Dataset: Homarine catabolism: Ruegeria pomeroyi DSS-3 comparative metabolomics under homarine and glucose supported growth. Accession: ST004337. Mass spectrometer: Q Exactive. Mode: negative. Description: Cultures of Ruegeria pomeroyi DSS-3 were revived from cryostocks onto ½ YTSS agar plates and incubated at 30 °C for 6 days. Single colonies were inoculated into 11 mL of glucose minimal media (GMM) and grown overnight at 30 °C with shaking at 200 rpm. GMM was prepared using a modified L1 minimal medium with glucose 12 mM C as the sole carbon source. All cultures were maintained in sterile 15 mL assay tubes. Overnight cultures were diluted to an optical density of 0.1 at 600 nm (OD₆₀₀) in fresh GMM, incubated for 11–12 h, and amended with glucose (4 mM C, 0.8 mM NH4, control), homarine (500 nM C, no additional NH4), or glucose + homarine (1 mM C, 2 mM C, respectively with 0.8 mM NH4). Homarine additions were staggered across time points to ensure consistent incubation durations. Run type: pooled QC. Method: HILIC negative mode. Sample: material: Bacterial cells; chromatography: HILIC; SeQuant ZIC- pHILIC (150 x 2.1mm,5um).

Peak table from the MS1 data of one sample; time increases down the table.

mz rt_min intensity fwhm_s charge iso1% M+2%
474.2860 4.47 4.2e4 12 - - -
336.3273 4.48 1.3e5 159 - - -
135.0966 4.50 4.2e4 8 - - -
391.9077 4.50 3.8e4 6 - - -
147.9620 4.51 8.2e4 17 - - -
103.0388 4.53 4.2e5 16 - - -
235.9532 4.53 2.8e5 18 - - -
248.0797 4.53 5.7e4 9 - - -
313.9310 4.55 2.3e5 20 - - -
214.0802 4.55 1.5e5 42 - - -
314.9296 4.55 5.9e4 17 - - -
146.9650 4.56 3.0e5 15 - - -
126.9039 4.56 8.0e4 15 - - -
82.9598 4.58 4.9e4 10 - - -
61.0268 4.58 4.4e4 15 - - -
61.0066 4.58 4.0e4 8 - - -
61.0166 4.59 1.5e5 11 - - -
63.9913 4.59 1.2e5 17 - - -
180.0931 4.59 1.0e5 31 - - -
226.8837 4.59 4.9e4 17 - - -
61.0362 4.63 7.7e4 6 - - -
178.0805 4.63 7.1e4 16 - - -
115.0501 4.63 4.0e4 11 - - -
273.0763 4.64 4.3e4 16 - - -
85.9983 4.64 3.9e4 17 - - -
82.0286 4.67 3.9e5 10 - - -
66.0085 4.67 3.8e5 5 - - -
133.0509 4.67 3.7e5 4 - - -
65.9973 4.67 3.4e5 9 - - -
148.0507 4.67 3.3e5 4 - - -
136.0506 4.67 3.2e5 10 - - -
134.0349 4.67 3.1e5 13 - - -
163.0616 4.67 3.1e5 9 - - -
123.0552 4.67 3.1e5 4 - - -
130.0400 4.67 3.0e5 4 - - -
110.0348 4.67 2.9e5 10 - - -
157.0510 4.67 2.7e5 5 - - -
111.0552 4.67 2.6e5 5 - - -
150.0663 4.67 2.6e5 4 - - -
171.0668 4.67 2.5e5 4 - - -
131.0352 4.67 2.5e5 6 - - -
147.0667 4.67 2.4e5 10 - - -
124.0505 4.67 2.4e5 11 - - -
99.0188 4.67 2.2e5 10 - - -
95.0238 4.67 2.1e5 12 - - -
76.9868 4.67 2.1e5 5 - - -
138.0662 4.67 2.0e5 10 - - -
107.0238 4.67 2.0e5 8 - - -
159.0667 4.67 1.9e5 13 - - -
108.0191 4.67 1.9e5 10 - - -
97.0395 4.67 1.8e5 9 - - -
134.0712 4.67 1.7e5 6 - - -
93.0081 4.67 1.7e5 5 - - -
162.0665 4.67 1.6e5 6 - - -
108.0555 4.67 1.6e5 10 - - -
177.0773 4.67 1.5e5 9 - - -
69.0082 4.67 1.5e5 11 - - -
116.0242 4.67 1.3e5 7 - - -
175.0618 4.67 1.2e5 15 - - -
90.0085 4.67 1.2e5 7 - - -
111.0188 4.67 1.1e5 20 - - -
210.0589 4.67 1.1e5 25 - - -
202.0728 4.67 9.3e4 8 - - -
113.0345 4.67 9.1e4 13 - - -
200.0936 4.67 8.6e4 12 - - -
104.0242 4.67 8.2e4 7 - - -
84.0191 4.67 7.8e4 11 - - -
146.0350 4.67 7.4e4 11 - - -
148.0619 4.67 6.8e4 6 - - -
225.0890 4.67 6.7e4 14 - - -
140.0455 4.67 6.5e4 10 - - -
213.0883 4.67 6.2e4 8 - - -
165.0773 4.67 5.8e4 11 - - -
174.0777 4.67 5.8e4 11 - - -
127.0502 4.67 5.6e4 19 - - -
119.0239 4.67 5.3e4 32 - - -
94.0286 4.67 5.2e4 16 - - -
336.8984 4.67 5.2e4 14 - - -
116.0342 4.67 4.5e4 10 - - -
99.0552 4.67 4.4e4 8 - - -
85.0395 4.67 3.9e4 11 - - -
114.0184 4.69 1.2e5 10 - - -
123.0189 4.69 4.7e4 31 - - -
311.1687 4.71 6.5e4 94 - - -
391.9081 4.71 4.8e4 10 - - -
180.0894 4.72 6.1e4 30 - - -
112.0141 4.72 4.5e4 15 - - -
76.0109 4.75 6.1e4 85 - - -
117.9275 4.77 5.7e4 32 - - -
329.0853 4.77 4.8e4 20 - - -
115.0025 4.77 4.4e4 11 - - -
61.0085 4.80 4.3e4 14 - - -
115.0389 4.82 4.2e4 18 - - -
129.0546 4.82 3.8e4 12 - - -
104.0422 4.83 6.2e4 37 - - -
87.0189 4.83 4.0e4 10 - - -
96.9762 4.85 4.2e5 120 - - -
87.0439 4.85 1.4e5 21 - - -
164.0647 4.85 1.0e5 26 - - -
266.0894 4.85 5.4e4 19 - - -
87.0075 4.87 5.9e4 40 - - -
272.8833 4.88 4.7e4 6 - - -
214.0800 4.90 1.3e5 39 - - -
208.9341 4.90 5.3e4 77 - - -
61.0168 4.91 1.7e5 10 - - -
118.0399 4.94 2.6e5 5 - - -
157.0511 4.94 2.5e5 4 - - -
135.0666 4.94 2.2e5 4 - - -
175.0618 4.94 1.7e5 4 - - -
147.0667 4.94 1.7e5 6 - - -
172.0620 4.94 1.2e5 9 - - -
190.0728 4.94 9.3e4 4 - - -
161.0459 4.94 8.6e4 9 - - -
202.0727 4.94 8.2e4 23 - - -
216.0885 4.94 7.7e4 9 - - -
160.0507 4.94 6.0e4 13 - - -
201.0774 4.94 5.9e4 12 - - -
108.0385 4.94 5.3e4 33 - - -
119.0239 4.94 5.2e4 25 - - -
158.0715 4.94 4.9e4 20 - - -
146.0350 4.94 4.6e4 14 - - -
61.1155 4.96 1.3e5 12 - - -
152.0344 4.96 3.9e4 6 - - -
76.9868 4.98 7.4e4 9 - - -
69.0081 4.98 6.6e4 19 - - -
80.9156 4.98 4.2e4 23 - - -
85.0395 4.98 3.9e4 9 - - -
195.9053 4.99 4.5e4 35 - - -
115.0056 5.01 5.8e4 38 - - -
336.8985 5.01 5.4e4 21 - - -
213.0736 5.02 1.5e5 6 - - -
146.0238 5.02 3.9e4 28 - - -
171.0668 5.04 2.1e5 22 - - -
146.0714 5.04 1.1e5 23 - - -
119.0603 5.04 8.9e4 4 - - -
61.0269 5.04 4.5e4 25 - - -
174.0777 5.05 7.0e4 8 - - -
248.0798 5.05 6.4e4 9 - - -
201.0774 5.05 4.2e4 12 - - -
85.9984 5.05 4.0e4 10 - - -
156.9432 5.07 4.2e4 16 - - -
135.0302 5.09 4.0e4 13 - - -
108.0555 5.10 1.0e5 9 - - -
67.0289 5.10 6.6e4 16 - - -
133.0396 5.10 6.4e4 18 - - -
133.0590 5.10 5.7e4 25 - - -
258.9211 5.10 5.4e4 24 - - -
61.1154 5.12 1.5e5 37 - - -
66.0085 5.12 1.1e5 15 - - -
165.0773 5.12 5.6e4 14 - - -
158.0463 5.12 4.0e4 8 - - -
191.0567 5.12 3.8e4 6 - - -
61.0159 5.13 5.3e4 8 - - -
87.0075 5.13 4.3e4 5 - - -
107.0371 5.16 4.0e4 5 - - -
61.0165 5.18 1.4e5 6 - - -
160.0507 5.20 5.7e4 21 - - -
157.0113 5.21 4.1e4 16 - - -
100.9449 5.23 1.9e5 92 - - -
214.0806 5.23 1.5e5 21 - - -
115.0025 5.23 4.4e4 10 - - -
107.0432 5.24 3.2e5 21 - - -
138.0662 5.24 2.1e5 4 - - -
134.0713 5.24 1.2e5 8 - - -
191.0932 5.24 7.7e4 19 - - -
190.0728 5.24 5.9e4 12 - - -
152.0456 5.24 5.1e4 23 - - -
140.0455 5.24 4.3e4 11 - - -
110.0429 5.24 4.0e4 17 - - -
120.0192 5.24 4.0e4 10 - - -
61.0156 5.26 8.4e4 30 - - -
272.8833 5.26 5.2e4 23 - - -
115.0389 5.26 4.3e4 33 - - -
146.0350 5.28 5.3e4 10 - - -
89.0133 5.29 6.7e4 18 - - -
183.0668 5.29 4.4e4 12 - - -
173.0459 5.31 6.2e4 28 - - -
234.9321 5.31 4.6e4 14 - - -
61.0054 5.31 4.4e4 19 - - -
117.0182 5.32 5.2e4 62 - - -
226.8759 5.32 5.0e4 32 - - -
235.1212 5.34 1.8e5 401 - - -
61.0265 5.34 4.7e4 7 - - -
248.0799 5.36 6.9e4 13 - - -
474.2860 5.36 5.5e4 38 - - -
95.9830 5.36 4.2e4 12 - - -
156.9432 5.36 4.1e4 36 - - -
87.0439 5.37 1.7e5 73 - - -
96.9836 5.37 1.3e5 189 - - -
61.0358 5.37 1.1e5 11 - - -
115.0057 5.39 5.0e4 26 - - -
336.8983 5.39 4.3e4 26 - - -
89.0232 5.40 1.0e5 64 - - -
134.9720 5.42 5.0e4 41 - - -
80.9156 5.42 4.6e4 35 - - -
228.0694 5.42 4.0e4 5 - - -
164.0708 5.43 1.2e5 22 - - -
61.9981 5.43 9.8e4 350 - - -
206.1624 5.43 4.2e4 14 - - -
61.0166 5.45 2.0e5 9 - - -
117.9275 5.47 6.4e4 34 - - -
233.9238 5.47 5.4e4 5 - - -
135.9700 5.50 4.8e4 10 - - -
258.9210 5.50 4.8e4 41 - - -
78.9177 5.51 4.7e4 25 - - -
84.0443 5.51 4.6e4 6 - - -
164.0821 5.51 4.2e4 15 - - -
92.0242 5.53 4.0e5 10 - - -
68.0130 5.53 3.7e5 10 - - -
110.0348 5.53 2.9e5 10 - - -
130.0400 5.53 2.6e5 8 - - -
150.0663 5.53 2.4e5 9 - - -
159.0667 5.53 2.0e5 10 - - -
171.0667 5.53 2.0e5 9 - - -
173.0824 5.53 1.3e5 8 - - -
116.0243 5.53 9.3e4 9 - - -
123.0665 5.53 6.7e4 8 - - -
110.0429 5.53 6.0e4 13 - - -
107.0370 5.53 5.6e4 20 - - -
94.0286 5.53 4.8e4 9 - - -
109.0508 5.53 4.4e4 7 - - -
85.0394 5.53 4.2e4 14 - - -
95.9831 5.53 3.8e4 7 - - -
107.0239 5.55 1.4e5 10 - - -
149.0459 5.55 1.3e5 11 - - -
133.0590 5.55 3.9e4 10 - - -
108.0555 5.56 1.4e5 10 - - -
93.0082 5.56 8.1e4 8 - - -
76.9868 5.56 7.1e4 14 - - -
61.0153 5.56 6.5e4 27 - - -
84.0191 5.56 6.3e4 8 - - -
89.0132 5.56 4.5e4 10 - - -
65.9973 5.58 2.1e5 12 - - -
214.0800 5.58 1.4e5 50 - - -
116.0342 5.58 4.3e4 61 - - -
162.0777 5.59 9.8e4 8 - - -
150.0299 5.59 4.3e4 8 - - -
163.0616 5.62 3.8e5 9 - - -
133.0509 5.62 3.8e5 9 - - -
135.0666 5.62 3.2e5 5 - - -
147.0666 5.62 2.7e5 9 - - -
122.0348 5.62 2.7e5 9 - - -
66.0085 5.62 2.2e5 9 - - -
175.0617 5.62 1.8e5 9 - - -
189.0774 5.62 1.4e5 11 - - -
172.0620 5.62 1.3e5 11 - - -
119.0240 5.62 1.1e5 7 - - -
152.0456 5.62 9.7e4 8 - - -
146.0350 5.62 8.4e4 18 - - -
216.0886 5.62 6.4e4 11 - - -
127.0502 5.62 6.2e4 18 - - -
139.0503 5.62 5.4e4 10 - - -
123.0188 5.62 4.8e4 83 - - -
233.9237 5.64 4.5e4 10 - - -
61.0262 5.64 4.5e4 13 - - -
100.9449 5.65 1.7e5 108 - - -
272.8833 5.67 5.3e4 40 - - -
72.0079 5.78 5.9e4 38 - - -
265.1574 5.78 4.2e4 14 - - -
115.0389 5.78 4.1e4 40 - - -
118.0035 5.78 4.0e4 26 - - -
61.0265 5.78 3.9e4 16 - - -
61.0007 5.80 2.7e5 49 - - -
226.8709 5.80 4.7e4 18 - - -
248.0798 5.83 6.7e4 37 - - -
107.0432 5.84 3.7e5 6 - - -
186.0777 5.84 2.5e5 6 - - -
66.0085 5.84 1.9e5 9 - - -
173.0824 5.84 1.5e5 7 - - -
144.0557 5.84 1.3e5 14 - - -
133.0590 5.84 8.4e4 10 - - -
216.0886 5.84 7.6e4 8 - - -
183.0669 5.84 7.5e4 10 - - -
113.0344 5.84 7.3e4 10 - - -
108.0385 5.84 6.5e4 6 - - -
158.0715 5.84 6.4e4 13 - - -
135.0554 5.84 6.3e4 9 - - -
203.0934 5.84 5.0e4 7 - - -
135.0301 5.84 4.3e4 15 - - -
120.0192 5.84 4.0e4 16 - - -
96.9589 5.86 1.6e5 4 - - -
71.0126 5.86 4.5e4 10 - - -
90.0085 5.87 1.1e5 12 - - -
210.0783 5.87 5.6e4 12 - - -
61.0265 5.89 4.6e4 11 - - -
128.0091 5.92 4.4e4 22 - - -
146.0237 5.94 4.7e4 64 - - -
96.9762 5.97 3.8e5 8 - - -
61.0025 5.97 1.2e5 7 - - -
114.9341 5.98 4.2e4 20 - - -
188.0572 5.98 4.1e4 6 - - -
61.0162 6.02 1.5e5 9 - - -
61.0143 6.02 6.6e4 25 - - -
325.1842 6.03 7.0e4 31 - - -
226.8676 6.03 4.4e4 10 - - -
283.6374 6.03 4.2e4 133 - - -
139.0582 6.05 2.4e5 24 - - -
214.0812 6.05 1.1e5 13 - - -
115.0054 6.05 4.4e4 33 - - -
164.0344 6.06 3.8e4 18 - - -
108.9950 6.08 8.3e4 97 - - -
130.0400 6.11 3.4e5 32 - - -
122.0348 6.11 1.8e5 12 - - -
96.0554 6.12 1.6e5 20 - - -
61.0167 6.12 1.3e5 25 - - -
119.0603 6.12 8.4e4 10 - - -
123.0665 6.12 8.3e4 15 - - -
109.0508 6.12 5.7e4 10 - - -
117.0182 6.12 5.1e4 40 - - -
156.0558 6.12 4.5e4 18 - - -
134.0586 6.12 4.3e4 13 - - -
195.9053 6.14 5.9e4 30 - - -
122.0348 6.17 4.4e5 3 - - -
147.0666 6.17 4.3e5 4 - - -
131.0352 6.17 4.1e5 5 - - -
68.0129 6.17 4.0e5 9 - - -
175.0617 6.17 3.9e5 5 - - -
150.0663 6.17 3.8e5 4 - - -
157.0510 6.17 3.5e5 6 - - -
171.0668 6.17 3.5e5 6 - - -
123.0552 6.17 3.3e5 17 - - -
177.0773 6.17 3.3e5 6 - - -
110.0348 6.17 3.1e5 11 - - -
138.0662 6.17 2.9e5 4 - - -
95.0238 6.17 2.8e5 4 - - -
149.0458 6.17 2.7e5 5 - - -
162.0664 6.17 2.6e5 6 - - -
159.0667 6.17 2.6e5 10 - - -
202.0729 6.17 2.6e5 6 - - -
108.0555 6.17 2.4e5 6 - - -
108.0191 6.17 2.3e5 8 - - -
189.0774 6.17 2.1e5 7 - - -
161.0459 6.17 1.9e5 5 - - -
134.0713 6.17 1.8e5 10 - - -
111.0188 6.17 1.8e5 33 - - -
160.0619 6.17 1.7e5 6 - - -
174.0777 6.17 1.6e5 7 - - -
119.0239 6.17 1.6e5 5 - - -
97.0395 6.17 1.5e5 9 - - -
162.0777 6.17 1.5e5 10 - - -
200.0936 6.17 1.5e5 7 - - -
216.0886 6.17 1.4e5 6 - - -
225.0890 6.17 1.4e5 7 - - -
146.0713 6.17 1.4e5 14 - - -
190.0728 6.17 1.4e5 6 - - -
125.0345 6.17 1.4e5 4 - - -
133.0397 6.17 1.4e5 6 - - -
161.0824 6.17 1.3e5 8 - - -
191.0933 6.17 1.3e5 6 - - -
139.0502 6.17 1.3e5 8 - - -
94.0398 6.17 1.3e5 9 - - -
166.0613 6.17 1.3e5 7 - - -
193.0723 6.17 1.2e5 8 - - -
187.0619 6.17 1.2e5 7 - - -
198.0779 6.17 1.2e5 10 - - -
165.0773 6.17 1.2e5 8 - - -
173.0459 6.17 1.2e5 16 - - -
146.0349 6.17 1.1e5 7 - - -
151.0615 6.17 1.1e5 7 - - -
201.0774 6.17 1.1e5 7 - - -
140.0456 6.17 1.1e5 9 - - -
164.0820 6.17 1.1e5 7 - - -
160.0506 6.17 1.1e5 11 - - -
191.0568 6.17 1.0e5 5 - - -
188.0927 6.17 1.0e5 7 - - -
113.0344 6.17 1.0e5 10 - - -
201.0888 6.17 9.4e4 5 - - -
152.0455 6.17 9.4e4 3 - - -
135.0553 6.17 9.1e4 7 - - -
185.0823 6.17 8.9e4 8 - - -
135.0302 6.17 8.3e4 6 - - -
184.0620 6.17 8.0e4 8 - - -
203.0933 6.17 7.9e4 10 - - -
150.0299 6.17 7.6e4 8 - - -
134.0461 6.17 7.3e4 8 - - -
126.0297 6.17 7.3e4 7 - - -
127.0502 6.17 7.3e4 11 - - -
138.0298 6.17 6.8e4 16 - - -
239.1048 6.17 6.4e4 8 - - -
237.0891 6.17 6.3e4 7 - - -
98.0347 6.17 6.0e4 27 - - -
158.0463 6.17 5.7e4 17 - - -
176.0821 6.17 5.1e4 8 - - -
158.0714 6.17 5.0e4 8 - - -
116.0341 6.17 4.1e4 7 - - -
258.9212 6.22 5.7e4 6 - - -
107.0370 6.25 5.7e4 30 - - -
238.1276 6.31 6.2e4 24 - - -
306.0580 6.31 5.9e4 10 - - -
126.9040 6.31 3.8e4 31 - - -
65.9973 6.33 2.9e5 4 - - -
130.0400 6.34 2.8e5 5 - - -
186.0777 6.34 1.9e5 5 - - -
87.0439 6.34 1.5e5 124 - - -
146.0714 6.34 1.5e5 4 - - -
144.0557 6.34 1.4e5 4 - - -
175.0618 6.34 1.2e5 4 - - -
172.0620 6.34 1.1e5 4 - - -
177.0774 6.34 1.0e5 5 - - -
243.0621 6.34 7.2e4 22 - - -
